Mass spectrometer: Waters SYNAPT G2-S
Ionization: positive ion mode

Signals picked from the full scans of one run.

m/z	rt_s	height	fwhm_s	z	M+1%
98.962	102	2.5e2	2	-	-
238.118	103	3.0e2	2	-	-
104.009	104	2.7e2	1	-	-
125.985	104	4.0e2	5	-	-
137.987	105	4.1e2	3	-	-
183.101	105	2.4e2	1	-	-
139.986	106	2.8e2	3	-	-
126.970	106	2.3e2	3	-	-
133.927	107	3.1e2	3	-	-
171.148	107	2.8e2	4	-	-
298.917	107	3.1e2	3	-	-
72.937	108	3.4e2	1	-	-
116.975	109	2.4e2	1	-	-
98.961	109	2.2e2	3	-	-
126.970	109	2.8e2	2	-	-
136.061	110	2.8e2	1	-	-
125.985	110	4.1e2	3	1	15
104.008	110	2.7e2	3	-	-
411.015	111	2.6e2	3	-	-
182.961	111	2.3e2	1	-	-
135.927	111	2.2e2	1	-	-
279.089	112	3.9e2	1	-	-
133.926	113	2.8e2	2	-	-
214.917	114	3.4e2	1	-	-
279.089	114	2.8e2	2	-	-
230.888	115	2.5e2	4	-	-
102.012	116	2.2e2	1	-	-
230.886	116	3.0e2	1	-	-
104.008	116	2.6e2	1	-	-
115.956	117	2.8e2	4	-	-
171.148	118	3.1e2	1	-	-
214.915	118	3.3e2	3	-	-
133.927	118	3.2e2	1	-	-
139.986	118	2.3e2	5	-	-
115.956	118	2.3e2	4	-	-
230.887	119	3.5e2	3	-	-
126.970	120	2.7e2	3	-	-
246.858	121	2.6e2	3	-	-
125.985	121	4.4e2	3	-	-
126.971	121	2.4e2	3	-	-
139.987	121	3.7e2	1	-	-
98.961	122	2.8e2	5	-	-
193.928	122	2.7e2	3	-	-
171.147	122	2.8e2	1	-	-
104.008	123	2.3e2	2	-	-
246.861	124	2.3e2	2	-	-
115.956	125	2.7e2	3	-	-
98.960	125	2.3e2	4	-	-
149.072	125	3.0e2	1	-	-
230.886	125	3.9e2	1	-	-
171.147	126	3.0e2	2	-	-
104.008	127	2.6e2	2	-	-
214.915	128	3.6e2	1	-	-
126.971	128	2.8e2	2	-	-
171.146	129	2.4e2	6	-	-
133.925	129	2.5e2	1	-	-
215.976	130	3.6e2	2	-	-
246.860	130	2.6e2	1	-	-
171.148	130	3.1e2	2	-	-
131.950	130	2.4e2	1	-	-
133.924	130	2.3e2	2	-	-
137.987	131	4.7e2	1	-	-
72.937	131	2.8e2	1	-	-
125.985	133	3.5e2	3	-	-
139.987	134	2.5e2	4	-	-
230.887	134	3.6e2	5	-	-
214.915	135	4.4e2	1	-	-
115.957	136	2.3e2	4	-	-
194.115	136	2.3e2	1	-	-
104.008	137	3.1e2	1	-	-
98.960	137	3.6e2	1	-	-
115.956	138	2.6e2	3	-	-
72.937	138	2.5e2	1	-	-
133.927	139	3.7e2	2	-	-
279.091	139	2.6e2	1	-	-
104.008	140	3.6e2	1	-	-
182.959	140	2.6e2	1	-	-
98.961	140	2.4e2	2	-	-
98.960	143	2.4e2	6	-	-
279.091	143	2.6e2	1	-	-
246.857	144	2.9e2	1	-	-
182.960	144	2.6e2	2	-	-
139.986	144	3.0e2	1	-	-
104.008	144	3.1e2	1	-	-
137.986	147	4.0e2	5	-	-
126.971	147	2.2e2	5	-	-
279.090	148	3.9e2	1	-	-
171.147	149	3.9e2	1	-	-
214.915	149	4.4e2	2	-	-
88.021	150	2.2e2	1	-	-
279.087	150	3.3e2	1	-	-
171.147	150	3.1e2	2	-	-
137.986	150	4.1e2	2	-	-
193.927	150	2.4e2	2	-	-
133.926	151	3.6e2	1	-	-
214.916	152	2.4e2	2	-	-
230.887	152	3.7e2	3	-	-
194.116	152	2.4e2	1	-	-
193.928	153	2.1e2	5	-	-
133.927	153	4.0e2	4	-	-
155.972	153	2.8e2	1	-	-
214.915	153	2.8e2	3	-	-
98.960	156	2.8e2	1	-	-
279.089	156	3.7e2	2	1	24
104.008	157	3.2e2	6	-	-
220.979	157	3.1e2	3	-	-
246.861	157	2.3e2	1	-	-
214.912	157	3.0e2	1	-	-
155.974	160	2.9e2	2	-	-
158.002	160	4.0e2	2	-	-
411.012	160	2.4e2	3	-	-
220.977	160	2.2e2	4	-	-
230.887	161	3.9e2	5	-	-
183.970	162	2.2e2	1	-	-
171.148	162	3.4e2	2	-	-
115.956	162	2.2e2	1	-	-
246.862	163	2.5e2	1	-	-
102.013	163	2.4e2	1	-	-
411.019	164	3.7e2	1	-	-
72.937	164	2.9e2	1	-	-
125.984	164	3.7e2	2	-	-
181.972	164	3.5e2	1	-	-
125.985	166	3.9e2	2	-	-
279.095	166	2.3e2	2	-	-
214.916	167	3.8e2	2	-	-
98.961	168	2.4e2	4	-	-
182.960	169	2.4e2	1	-	-
125.985	171	4.2e2	4	-	-
411.015	173	2.7e2	3	-	-
133.928	173	2.6e2	3	-	-
173.079	173	4.0e2	3	-	-
246.860	173	2.4e2	3	-	-
279.092	173	3.5e2	1	-	-
170.096	173	2.2e2	1	-	-
158.003	174	2.4e2	1	-	-
171.147	174	2.7e2	5	-	-
104.008	174	2.6e2	1	-	-
194.117	174	2.4e2	2	-	-
133.927	175	3.7e2	1	-	-
115.957	176	2.7e2	2	-	-
72.937	176	2.2e2	1	-	-
214.915	176	4.0e2	2	-	-
155.052	176	2.6e2	1	-	-
411.015	176	2.5e2	2	-	-
139.986	177	2.9e2	1	-	-
230.886	177	3.6e2	2	-	-
239.087	177	4.1e2	2	-	-
126.970	177	2.1e2	1	-	-
125.985	178	3.4e2	3	-	-
217.103	179	3.1e2	2	-	-
136.074	179	2.1e2	1	-	-
163.031	179	2.9e2	3	-	-
280.093	179	2.2e2	1	-	-
125.985	180	3.5e2	3	-	-
164.038	180	3.1e2	2	-	-
98.961	181	2.5e2	2	-	-
102.012	182	2.1e2	1	-	-
411.015	182	2.5e2	1	-	-
126.971	182	2.4e2	1	-	-
279.091	183	3.1e2	4	-	-
230.887	183	4.3e2	4	-	-
115.956	183	2.5e2	2	-	-
171.147	184	3.8e2	4	-	-
72.938	184	3.1e2	2	-	-
98.961	186	2.6e2	5	-	-
279.094	186	2.3e2	2	-	-
104.008	187	3.0e2	1	-	-
214.913	187	3.0e2	4	-	-
133.927	188	3.3e2	2	-	-
214.916	188	4.1e2	7	-	-
102.013	189	2.1e2	1	-	-
188.018	189	2.3e2	3	-	-
137.963	189	2.2e2	1	-	-
142.960	190	2.2e2	1	-	-
133.929	191	2.5e2	1	-	-
279.094	192	2.2e2	1	-	-
171.146	192	2.7e2	1	-	-
137.986	192	3.4e2	3	-	-
179.061	193	2.7e2	1	-	-
214.916	193	4.1e2	1	-	-
133.927	194	3.8e2	3	-	-
125.985	195	3.7e2	4	-	-
279.089	196	3.8e2	6	-	-
171.147	197	2.9e2	1	-	-
279.093	199	2.2e2	3	-	-
115.956	199	2.4e2	4	-	-
104.008	200	2.4e2	3	-	-
279.092	201	2.8e2	2	-	-
125.986	201	4.5e2	2	-	-
98.961	201	2.3e2	3	-	-
411.016	201	2.2e2	1	-	-
230.887	202	3.7e2	8	-	-
171.147	202	2.7e2	2	-	-
102.012	203	2.4e2	2	-	-
279.089	204	4.4e2	2	-	-
98.962	204	3.0e2	1	-	-
115.956	204	2.5e2	1	-	-
279.092	205	3.8e2	1	1	27
230.888	206	4.2e2	3	-	-
411.015	206	3.0e2	1	-	-
235.167	206	2.2e2	1	-	-
133.928	207	2.1e2	1	-	-
214.915	208	3.4e2	2	-	-
279.091	208	3.4e2	2	-	-
411.013	208	2.4e2	1	-	-
125.985	209	3.4e2	5	-	-
171.148	210	2.9e2	1	-	-
279.090	210	3.7e2	4	-	-
230.886	212	3.9e2	5	-	-
104.008	212	3.8e2	3	-	-
194.115	214	2.2e2	2	-	-
411.016	214	2.4e2	1	-	-
170.096	214	3.2e2	1	-	-
125.988	215	2.9e2	1	-	-
115.957	215	2.4e2	1	-	-
137.986	216	4.5e2	1	-	-
193.928	217	2.4e2	1	-	-
139.987	218	2.5e2	1	-	-
136.061	218	2.4e2	1	-	-
214.915	220	4.0e2	1	-	-
139.987	220	2.9e2	2	-	-
72.937	221	2.4e2	4	-	-
214.915	221	2.2e2	1	-	-
411.013	222	2.9e2	1	-	-
98.961	223	3.3e2	2	-	-
171.147	223	3.3e2	5	-	-
125.987	223	2.6e2	3	-	-
230.888	223	4.6e2	2	-	-
125.984	226	3.5e2	5	-	-
171.147	226	3.9e2	1	-	-
133.926	226	3.9e2	6	-	-
235.166	226	2.3e2	2	-	-
98.960	228	3.6e2	2	-	-
100.957	228	2.2e2	1	-	-
115.957	229	3.2e2	1	-	-
126.971	229	2.8e2	1	-	-
125.985	230	3.7e2	2	-	-
279.092	230	3.5e2	2	-	-
104.008	230	2.9e2	1	-	-
171.148	230	3.2e2	2	-	-
182.959	230	2.3e2	2	-	-
411.015	231	2.8e2	1	-	-
133.926	232	3.8e2	5	-	-
126.971	232	2.8e2	3	-	-
137.986	233	3.7e2	2	-	-
104.008	234	2.4e2	2	-	-
72.937	234	2.4e2	3	-	-
139.986	235	2.8e2	2	-	-
230.886	235	3.0e2	1	-	-
98.961	235	2.2e2	2	-	-
279.093	238	2.5e2	1	-	-
411.013	239	2.1e2	4	-	-
171.147	239	3.2e2	2	-	-
279.089	240	3.6e2	3	-	-
230.887	240	3.4e2	2	-	-
235.165	240	2.3e2	1	-	-
137.986	241	3.9e2	2	-	-
214.912	241	2.3e2	1	-	-
104.008	242	2.7e2	1	-	-
194.115	242	2.5e2	3	-	-
126.970	242	2.4e2	1	-	-
214.914	243	4.4e2	1	-	-
230.886	243	3.2e2	3	-	-
125.985	243	4.0e2	2	-	-
126.971	246	2.2e2	2	-	-
104.008	247	2.1e2	4	-	-
125.983	247	2.8e2	1	-	-
133.927	248	3.5e2	2	-	-
74.931	249	2.6e2	1	-	-
230.887	249	2.4e2	4	-	-
214.915	250	3.9e2	3	-	-
411.011	250	2.6e2	5	-	-
115.956	254	3.2e2	5	-	-
208.997	254	4.4e2	5	-	-
183.986	254	3.1e2	5	-	-
207.999	254	2.4e2	3	-	-
198.002	255	2.8e2	2	-	-
246.860	255	2.2e2	2	-	-
98.961	255	3.4e2	1	-	-
152.015	255	4.3e2	4	-	-
122.005	255	3.0e2	4	-	-
231.021	255	2.4e2	6	-	-
248.990	255	2.1e2	1	-	-
137.986	256	4.1e2	11	-	-
133.926	257	4.4e2	1	-	-
167.972	257	4.4e2	6	-	-
125.986	257	3.0e2	1	-	-
279.087	258	2.6e2	1	-	-
137.986	259	4.4e2	1	-	-
230.886	261	3.2e2	1	-	-
98.961	261	2.3e2	2	-	-
199.179	261	2.2e2	2	-	-
102.012	262	2.6e2	1	-	-
167.106	262	2.8e2	3	-	-
214.916	264	3.2e2	3	-	-
100.956	265	2.8e2	3	-	-
207.098	265	2.3e2	4	-	-
212.162	265	2.2e2	3	-	-
411.013	266	2.3e2	2	-	-
127.978	266	2.2e2	2	-	-
194.116	267	2.8e2	2	-	-
126.969	267	2.6e2	1	-	-
98.960	267	3.6e2	1	-	-
115.957	268	2.4e2	1	-	-
137.987	268	3.4e2	2	-	-
72.937	268	2.2e2	1	-	-
125.985	268	3.8e2	4	-	-
182.960	269	2.5e2	7	-	-
136.020	269	4.1e2	5	-	-
200.163	269	2.5e2	2	-	-
103.954	270	2.4e2	1	-	-
115.957	270	2.3e2	1	-	-
230.887	270	2.6e2	1	-	-
104.008	271	2.7e2	6	-	-
171.148	271	3.6e2	1	-	-
98.960	272	2.6e2	4	-	-
72.936	272	3.2e2	2	-	-
133.928	272	2.7e2	3	-	-
106.004	272	2.4e2	1	-	-
411.018	273	2.4e2	1	-	-
235.166	273	2.4e2	2	-	-
279.090	274	3.3e2	7	-	-
125.985	275	3.9e2	5	-	-
182.959	275	2.4e2	2	-	-
104.008	275	2.8e2	4	-	-
115.957	275	2.4e2	6	-	-
117.953	275	2.5e2	3	-	-
139.987	276	2.8e2	8	-	-
115.958	279	2.2e2	3	-	-
230.887	279	2.9e2	4	-	-
242.028	279	2.6e2	4	-	-
133.928	280	3.7e2	1	-	-
214.916	281	3.5e2	3	-	-
279.090	281	3.4e2	1	-	-
411.017	282	3.2e2	2	-	-
72.938	284	2.8e2	1	-	-
214.915	285	3.0e2	1	-	-
137.986	285	4.4e2	1	1	10
279.093	285	4.2e2	1	-	-
115.956	286	2.6e2	2	-	-
171.149	286	3.0e2	2	-	-
102.012	288	3.0e2	1	-	-
171.147	291	3.1e2	5	-	-
139.987	291	2.5e2	6	-	-
98.961	292	3.2e2	4	-	-
411.014	293	3.4e2	1	-	-
133.926	293	3.2e2	2	-	-
104.008	293	2.9e2	1	-	-
214.914	293	2.7e2	5	-	-
126.971	293	2.9e2	1	-	-
136.020	294	2.9e2	1	-	-
230.886	294	2.5e2	2	-	-
98.961	296	3.4e2	2	-	-
230.886	296	2.9e2	1	-	-
194.116	296	3.1e2	1	-	-
104.008	296	2.3e2	3	-	-
136.020	297	2.2e2	3	-	-
115.957	298	3.2e2	1	-	-
133.928	300	3.3e2	1	-	-
279.089	301	4.1e2	3	-	-
126.971	302	2.1e2	3	-	-
98.961	302	3.4e2	6	-	-
72.937	302	2.8e2	3	-	-
137.986	304	4.4e2	3	-	-
341.088	304	2.5e2	3	-	-
139.987	304	3.2e2	6	-	-
125.985	304	3.9e2	3	-	-
136.022	305	2.5e2	1	-	-
102.013	305	2.3e2	2	-	-
133.100	305	2.3e2	4	-	-
230.888	306	2.8e2	2	-	-
279.092	306	3.5e2	4	1	18
133.927	307	3.1e2	2	-	-
214.915	307	2.4e2	1	-	-
171.148	307	3.5e2	1	-	-
136.060	308	2.2e2	1	-	-
230.888	309	2.7e2	4	-	-
136.020	309	4.4e2	6	-	-
133.929	309	2.7e2	2	-	-
171.148	310	4.1e2	1	-	-
98.961	310	3.5e2	1	-	-
279.089	312	4.6e2	3	-	-
104.008	312	3.1e2	3	-	-
230.885	312	2.8e2	2	-	-
125.985	314	4.7e2	2	-	-
103.955	314	2.2e2	2	-	-
115.956	314	2.9e2	1	-	-
100.954	315	4.2e2	1	-	-
126.971	315	2.6e2	3	-	-
171.147	316	3.2e2	3	-	-
144.137	317	3.7e2	5	-	-
214.916	318	3.4e2	3	-	-
139.987	318	2.6e2	1	-	-
115.958	319	2.6e2	2	-	-
72.937	319	4.4e2	1	-	-
105.069	319	3.2e2	1	-	-
191.102	319	3.4e2	3	-	-
207.002	320	2.5e2	2	-	-
411.015	321	2.9e2	1	-	-
271.942	321	2.3e2	2	-	-
